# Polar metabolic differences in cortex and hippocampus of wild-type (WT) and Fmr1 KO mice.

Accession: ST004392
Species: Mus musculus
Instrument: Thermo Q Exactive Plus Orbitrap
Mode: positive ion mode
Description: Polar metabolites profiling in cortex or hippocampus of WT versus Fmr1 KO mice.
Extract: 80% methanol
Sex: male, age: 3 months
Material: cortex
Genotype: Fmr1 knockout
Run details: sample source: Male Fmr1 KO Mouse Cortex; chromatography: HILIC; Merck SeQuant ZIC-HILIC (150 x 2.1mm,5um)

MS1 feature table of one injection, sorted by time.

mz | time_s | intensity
146.027 | 385 | 1.0e5
203.139 | 387 | 5.2e5
194.048 | 387 | 2.4e5
212.106 | 387 | 9.1e4
120.066 | 387 | 8.0e4
203.103 | 387 | 6.5e4
168.066 | 388 | 1.8e5
741.067 | 388 | 1.6e5
260.197 | 388 | 1.2e5
212.087 | 388 | 9.8e4
188.092 | 388 | 9.1e4
731.276 | 388 | 7.3e4
822.684 | 388 | 7.2e4
246.095 | 390 | 4.5e5
217.068 | 390 | 3.2e5
217.118 | 390 | 1.1e5
217.155 | 391 | 3.1e5
288.203 | 391 | 2.1e5
176.128 | 391 | 1.9e5
714.470 | 391 | 1.2e5
740.836 | 391 | 1.2e5
270.144 | 391 | 1.1e5
262.069 | 391 | 9.2e4
110.072 | 391 | 9.2e4
171.090 | 391 | 7.4e4
126.055 | 392 | 3.8e5
109.076 | 392 | 1.3e5
787.166 | 392 | 9.5e4
125.071 | 392 | 8.8e4
348.069 | 392 | 8.4e4
120.090 | 392 | 7.2e4
267.059 | 394 | 3.3e5
260.053 | 394 | 2.9e5
197.053 | 394 | 1.5e5
699.899 | 394 | 8.9e4
112.095 | 394 | 7.7e4
193.095 | 394 | 7.1e4
714.612 | 394 | 5.1e4
175.071 | 395 | 5.7e5
158.045 | 395 | 4.2e5
162.050 | 395 | 1.9e5
96.045 | 395 | 1.5e5
682.131 | 395 | 1.2e5
273.048 | 395 | 1.0e5
142.086 | 395 | 6.8e4
940.982 | 395 | 6.6e4
178.036 | 395 | 6.5e4
241.180 | 395 | 5.5e4
257.074 | 397 | 2.5e5
786.164 | 397 | 2.3e5
127.050 | 397 | 2.1e5
240.109 | 397 | 1.5e5
88.040 | 397 | 1.0e5
227.114 | 397 | 9.0e4
125.090 | 397 | 8.6e4
97.992 | 397 | 8.0e4
114.128 | 397 | 7.9e4
257.124 | 397 | 7.9e4
310.176 | 398 | 2.4e5
681.812 | 398 | 2.1e5
118.082 | 398 | 1.5e5
133.061 | 398 | 7.2e4
128.954 | 400 | 1.2e5
175.023 | 400 | 1.1e5
710.921 | 400 | 8.9e4
652.343 | 401 | 2.6e5
118.083 | 401 | 1.4e5
802.572 | 401 | 1.2e5
188.054 | 401 | 1.1e5
212.106 | 401 | 8.9e4
90.092 | 403 | 4.2e5
189.073 | 403 | 3.3e5
714.232 | 403 | 1.8e5
749.943 | 403 | 1.4e5
153.041 | 403 | 1.1e5
89.071 | 403 | 5.9e4
373.322 | 404 | 8.3e4
714.281 | 405 | 2.8e5
215.139 | 405 | 2.3e5
749.994 | 405 | 2.0e5
192.123 | 405 | 8.2e4
285.095 | 407 | 8.3e4
276.144 | 407 | 8.2e4
902.800 | 408 | 2.8e5
830.576 | 408 | 2.0e5
327.158 | 408 | 1.2e5
189.123 | 410 | 4.9e5
714.328 | 410 | 2.5e5
153.054 | 410 | 2.1e5
80.050 | 410 | 1.0e5
139.015 | 410 | 9.8e4
830.779 | 411 | 2.9e5
135.030 | 411 | 2.3e5
940.781 | 411 | 1.3e5
605.146 | 411 | 1.3e5
184.181 | 413 | 3.0e5
943.792 | 413 | 2.9e5
625.287 | 413 | 1.8e5
328.062 | 413 | 1.7e5
517.168 | 413 | 1.4e5
203.223 | 414 | 5.3e5
117.068 | 414 | 4.3e5
625.204 | 414 | 2.1e5
174.039 | 414 | 1.5e5
865.102 | 416 | 2.6e5
652.256 | 416 | 2.1e5
116.076 | 417 | 3.1e5
118.123 | 417 | 1.7e5
279.101 | 417 | 1.6e5
117.077 | 417 | 1.3e5
116.030 | 417 | 1.1e5
185.111 | 418 | 5.8e5
652.299 | 418 | 4.0e5
129.139 | 418 | 2.9e5
625.246 | 418 | 2.4e5
116.084 | 418 | 2.4e5
159.149 | 418 | 1.3e5
343.147 | 418 | 1.3e5
290.159 | 418 | 1.3e5
158.093 | 418 | 1.1e5
117.077 | 418 | 9.4e4
902.756 | 420 | 2.8e5
230.158 | 420 | 2.8e5
902.628 | 420 | 2.5e5
681.811 | 420 | 2.3e5
226.045 | 421 | 4.8e5
247.165 | 421 | 3.2e5
740.832 | 421 | 2.4e5
714.470 | 423 | 3.1e5
740.755 | 423 | 2.1e5
95.050 | 424 | 4.0e5
243.095 | 424 | 3.4e5
118.065 | 424 | 3.2e5
121.065 | 424 | 2.2e5
219.098 | 424 | 1.2e5
138.055 | 426 | 2.3e5
156.077 | 426 | 1.2e5
134.081 | 427 | 5.1e5
369.212 | 427 | 2.2e5
119.086 | 428 | 5.8e5
144.065 | 428 | 4.6e5
625.161 | 428 | 2.2e5
652.429 | 428 | 1.9e5
128.071 | 428 | 1.5e5
175.058 | 430 | 5.7e5
160.126 | 430 | 3.0e5
212.212 | 430 | 1.7e5
213.094 | 430 | 9.2e4
100.076 | 431 | 4.6e5
625.120 | 431 | 4.4e5
652.255 | 431 | 2.4e5
246.145 | 431 | 2.2e5
112.112 | 431 | 2.1e5
146.111 | 433 | 2.3e5
101.060 | 433 | 2.1e5
201.123 | 433 | 1.7e5
128.954 | 433 | 1.6e5
407.110 | 434 | 1.8e5
161.140 | 434 | 1.5e5
901.841 | 436 | 2.7e5
749.942 | 436 | 1.9e5
87.045 | 437 | 5.5e5
213.063 | 437 | 2.4e5
244.129 | 437 | 2.2e5
161.130 | 437 | 1.9e5
249.108 | 437 | 1.9e5
110.071 | 437 | 1.3e5
126.055 | 437 | 1.1e5
162.126 | 439 | 5.7e5
162.098 | 439 | 4.9e5
85.029 | 439 | 2.3e5
82.014 | 439 | 2.2e5
596.216 | 439 | 1.8e5
118.089 | 439 | 1.1e5
280.162 | 439 | 9.7e4
943.656 | 440 | 3.9e5
144.102 | 440 | 2.9e5
123.041 | 440 | 2.7e5
233.063 | 440 | 2.6e5
829.895 | 440 | 2.0e5
388.342 | 440 | 1.6e5
172.116 | 440 | 1.4e5
243.108 | 440 | 1.3e5
112.076 | 441 | 5.2e5
131.118 | 441 | 1.5e5
232.043 | 441 | 8.7e4
865.185 | 443 | 4.1e5
203.139 | 443 | 4.0e5
798.671 | 443 | 3.2e5
147.022 | 443 | 9.9e4
830.538 | 444 | 4.7e5
988.684 | 444 | 4.2e5
943.882 | 444 | 3.3e5
988.590 | 444 | 3.1e5
988.638 | 444 | 2.9e5
829.977 | 444 | 2.0e5
149.026 | 444 | 1.7e5
830.657 | 446 | 5.9e5
865.227 | 447 | 4.7e5
902.667 | 447 | 3.8e5
830.698 | 447 | 3.8e5
830.457 | 447 | 2.7e5
357.213 | 447 | 9.3e4
276.144 | 449 | 5.8e5
865.101 | 449 | 5.0e5
596.076 | 449 | 3.5e5
279.118 | 449 | 2.5e5
344.091 | 449 | 2.4e5
247.129 | 449 | 1.8e5
903.151 | 449 | 1.1e5
206.102 | 449 | 9.0e4
943.929 | 450 | 5.6e5
830.619 | 450 | 2.8e5
943.836 | 450 | 2.3e5
903.019 | 450 | 1.8e5
769.242 | 450 | 1.5e5
269.040 | 452 | 4.5e5
279.093 | 452 | 4.3e5
203.053 | 452 | 2.8e5
203.103 | 452 | 2.4e5
988.928 | 452 | 1.7e5
95.061 | 452 | 1.4e5
332.075 | 452 | 1.2e5
334.140 | 452 | 8.7e4
298.097 | 452 | 6.8e4
262.128 | 453 | 4.1e5
902.889 | 453 | 3.7e5
902.758 | 453 | 3.6e5
830.579 | 453 | 3.3e5
865.019 | 453 | 2.3e5
798.788 | 453 | 2.3e5
173.021 | 453 | 1.5e5
291.021 | 453 | 8.9e4
285.013 | 453 | 8.6e4
943.608 | 454 | 2.5e5
769.202 | 454 | 1.9e5
901.973 | 454 | 1.5e5
259.092 | 456 | 5.7e5
406.132 | 456 | 5.0e5
943.746 | 456 | 3.4e5
140.995 | 456 | 3.2e5
300.975 | 456 | 1.7e5
127.050 | 456 | 1.3e5
441.155 | 456 | 1.3e5
422.106 | 456 | 1.1e5
865.477 | 456 | 1.0e5
301.168 | 456 | 8.7e4
150.027 | 456 | 8.7e4
330.129 | 456 | 7.7e4
96.045 | 456 | 7.2e4
171.100 | 456 | 7.1e4
308.091 | 457 | 5.9e5
865.395 | 457 | 2.6e5
278.993 | 457 | 2.1e5
192.050 | 457 | 2.0e5
798.557 | 457 | 2.0e5
389.104 | 457 | 1.7e5
372.083 | 457 | 1.3e5
222.097 | 457 | 1.1e5
270.120 | 457 | 9.2e4
378.150 | 457 | 7.2e4
171.138 | 457 | 6.8e4
429.208 | 459 | 2.3e5
798.827 | 459 | 2.2e5
291.155 | 459 | 2.1e5
244.980 | 459 | 2.0e5
293.063 | 459 | 1.9e5
122.027 | 459 | 1.8e5
830.858 | 459 | 1.5e5
384.150 | 459 | 1.4e5
179.049 | 459 | 1.2e5
400.133 | 459 | 1.1e5
147.076 | 459 | 1.0e5
140.011 | 459 | 8.3e4
246.074 | 459 | 8.2e4
255.107 | 459 | 8.0e4
300.165 | 460 | 5.6e5
322.107 | 460 | 2.4e5
350.101 | 460 | 2.2e5
830.740 | 460 | 1.6e5
340.198 | 460 | 1.4e5
275.135 | 460 | 1.2e5
395.159 | 460 | 9.1e4
384.084 | 460 | 7.9e4
304.096 | 460 | 6.4e4
248.113 | 462 | 5.6e5
314.084 | 462 | 2.4e5
236.113 | 462 | 8.1e4
263.074 | 463 | 2.6e5
187.108 | 463 | 1.7e5
130.050 | 463 | 1.7e5
156.065 | 463 | 1.3e5
260.171 | 463 | 9.1e4
865.352 | 465 | 1.7e5
349.117 | 466 | 4.2e5
652.257 | 466 | 2.3e5
296.066 | 466 | 2.1e5
333.098 | 466 | 1.9e5
943.791 | 467 | 5.3e5
688.114 | 467 | 4.9e5
325.056 | 467 | 3.2e5
380.112 | 467 | 2.8e5
128.071 | 467 | 2.3e5
212.091 | 467 | 2.1e5
366.132 | 467 | 1.9e5
183.086 | 467 | 1.2e5
355.170 | 469 | 3.8e5
276.191 | 469 | 3.0e5
252.144 | 469 | 2.1e5
129.055 | 469 | 1.7e5
74.014 | 470 | 2.5e5
114.055 | 470 | 2.2e5
361.087 | 472 | 5.1e5
902.804 | 472 | 5.0e5
902.931 | 472 | 4.7e5
649.106 | 472 | 1.8e5
121.029 | 472 | 1.8e5
265.085 | 473 | 2.9e5
182.165 | 473 | 1.8e5
262.102 | 473 | 1.8e5
86.097 | 475 | 2.9e5
559.157 | 476 | 3.5e5
283.110 | 476 | 1.9e5
258.132 | 478 | 4.7e5
258.136 | 478 | 4.1e5
345.077 | 479 | 3.1e5
542.068 | 480 | 3.8e5
135.081 | 482 | 4.2e5
92.060 | 482 | 2.9e5
769.124 | 483 | 4.6e5
605.172 | 483 | 3.1e5
370.052 | 485 | 5.2e5
132.046 | 485 | 3.9e5
265.150 | 487 | 3.5e5
91.054 | 490 | 2.7e5
525.284 | 493 | 5.8e5
795.183 | 495 | 4.8e5
72.056 | 496 | 5.8e5
115.064 | 496 | 4.1e5
72.056 | 500 | 5.4e5
135.084 | 500 | 4.9e5
169.058 | 502 | 4.0e5
249.155 | 503 | 4.5e5
230.096 | 506 | 5.9e5
120.066 | 506 | 5.6e5
147.095 | 506 | 5.3e5
189.123 | 506 | 4.7e5
367.150 | 506 | 4.1e5
130.065 | 506 | 3.9e5
130.033 | 506 | 3.3e5
647.134 | 509 | 4.3e5
171.076 | 510 | 5.1e5
773.075 | 510 | 2.5e5
172.060 | 511 | 3.9e5
147.057 | 511 | 3.5e5
84.048 | 511 | 3.3e5
143.048 | 511 | 2.7e5
753.090 | 511 | 2.6e5
173.092 | 511 | 2.4e5
278.124 | 511 | 2.3e5
397.105 | 511 | 2.2e5
85.042 | 511 | 2.1e5
876.107 | 513 | 3.0e5
398.033 | 513 | 2.4e5
112.040 | 513 | 1.9e5
167.048 | 514 | 4.3e5
75.100 | 514 | 1.9e5
195.122 | 514 | 1.8e5
127.019 | 516 | 5.9e5
425.044 | 516 | 2.7e5
126.032 | 516 | 2.0e5
416.373 | 516 | 1.6e5
148.004 | 517 | 5.1e5
808.148 | 517 | 3.2e5
219.097 | 517 | 1.9e5
523.104 | 519 | 5.5e5
273.075 | 520 | 3.6e5
479.114 | 520 | 3.6e5
683.134 | 520 | 3.4e5
229.085 | 520 | 2.4e5
604.127 | 520 | 2.0e5
86.057 | 521 | 3.8e5
104.036 | 521 | 1.7e5
233.059 | 523 | 5.3e5
132.073 | 523 | 4.3e5
76.022 | 523 | 2.1e5
298.096 | 524 | 4.5e5
291.064 | 524 | 2.4e5
200.184 | 524 | 1.6e5
162.022 | 526 | 3.5e5
210.087 | 526 | 2.9e5
87.042 | 527 | 4.6e5
86.058 | 527 | 3.8e5
443.134 | 527 | 2.0e5
91.029 | 527 | 1.7e5
146.165 | 528 | 3.8e5
184.097 | 528 | 3.5e5
163.112 | 528 | 2.0e5
118.089 | 528 | 1.1e5
70.037 | 530 | 2.8e5
